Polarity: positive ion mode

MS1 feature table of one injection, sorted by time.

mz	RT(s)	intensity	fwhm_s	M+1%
114.018	594	4.1e0	3	-
417.224	594	3.0e0	5	-
111.521	595	2.0e1	14	-
159.967	595	1.3e1	6	-
101.069	595	1.0e1	3	-
158.007	595	1.5e1	4	-
242.880	596	1.0e1	3	-
129.952	596	4.1e0	5	-
139.988	596	2.4e1	10	-
415.210	596	2.2e1	5	-
182.979	596	1.8e1	5	-
258.887	596	1.5e1	4	-
169.981	596	1.3e1	5	-
143.036	596	6.1e0	3	-
127.962	597	3.0e0	3	-
144.989	597	8.6e0	4	-
102.091	597	4.1e0	4	-
100.508	599	2.6e1	7	-
446.267	600	1.2e1	4	-
153.009	600	5.1e0	5	-
167.994	600	4.1e0	5	-
158.005	600	1.6e1	3	-
339.293	601	4.1e0	5	-
159.969	601	1.6e1	6	-
172.001	601	8.1e0	5	-
147.962	601	5.1e0	5	-
109.517	601	4.1e0	4	-
200.996	602	5.1e0	4	-
143.958	603	1.6e1	7	-
154.992	603	1.5e1	6	-
112.959	603	1.3e1	7	-
169.980	603	1.3e1	5	-
258.890	603	1.2e1	4	-
100.009	605	6.7e0	3	-
191.181	605	9.1e0	4	-
142.997	605	5.1e0	9	-
112.517	606	1.0e1	6	-
114.078	606	4.5e0	5	-
140.999	607	1.2e1	4	-
159.965	607	1.2e1	3	-
346.301	608	3.6e1	7	-
126.966	609	6.4e0	5	-
101.504	609	6.1e0	2	-
135.117	609	1.5e1	5	-
130.011	609	8.1e0	4	-
102.125	609	4.1e0	3	-
660.366	610	1.2e1	3	-
101.075	610	7.1e0	5	-
101.007	610	5.1e0	6	-
185.995	610	4.1e0	4	-
479.240	610	3.0e0	4	-
297.252	610	1.2e1	4	-
229.143	610	7.1e0	3	-
360.314	611	2.2e1	7	-
381.256	611	1.2e1	6	-
704.291	611	6.1e0	3	-
699.361	612	4.4e1	7	-
128.952	612	4.3e1	31	-
677.385	612	1.9e1	7	-
169.977	612	1.5e1	6	-
571.243	612	8.1e0	7	-
354.275	612	2.8e1	4	-
144.997	612	4.1e0	3	-
159.972	613	9.1e0	6	-
338.224	613	6.1e0	6	-
570.239	613	4.1e0	4	-
158.004	613	2.0e1	7	-
101.509	613	7.1e0	4	-
110.019	614	3.5e1	59	-
171.991	614	1.2e1	3	-
705.332	614	7.1e0	5	-
111.522	615	2.3e1	5	-
678.404	615	7.1e0	6	-
499.306	615	6.1e0	4	-
147.970	615	4.2e0	3	-
139.989	615	2.9e1	15	-
112.518	616	1.4e1	7	-
775.406	616	3.0e0	4	-
153.987	616	1.1e1	5	-
182.955	616	8.7e0	5	-
126.955	616	7.1e0	4	-
178.988	617	4.1e0	4	-
390.323	617	1.6e1	7	-
112.963	617	1.2e1	7	-
165.990	617	1.0e1	4	-
114.968	617	1.0e1	5	-
127.969	617	5.1e0	7	-
110.517	617	4.1e0	5	-
659.352	618	2.6e1	5	-
775.406	618	3.0e0	4	-
731.267	618	1.8e1	4	-
115.967	618	1.5e1	5	-
130.010	618	1.3e1	10	-
149.952	619	5.1e0	4	-
346.289	620	2.2e1	8	-
360.316	620	1.9e1	6	-
113.017	620	1.6e1	5	-
477.278	620	1.1e1	5	-
176.975	620	5.1e0	4	-
161.985	620	3.0e0	4	-
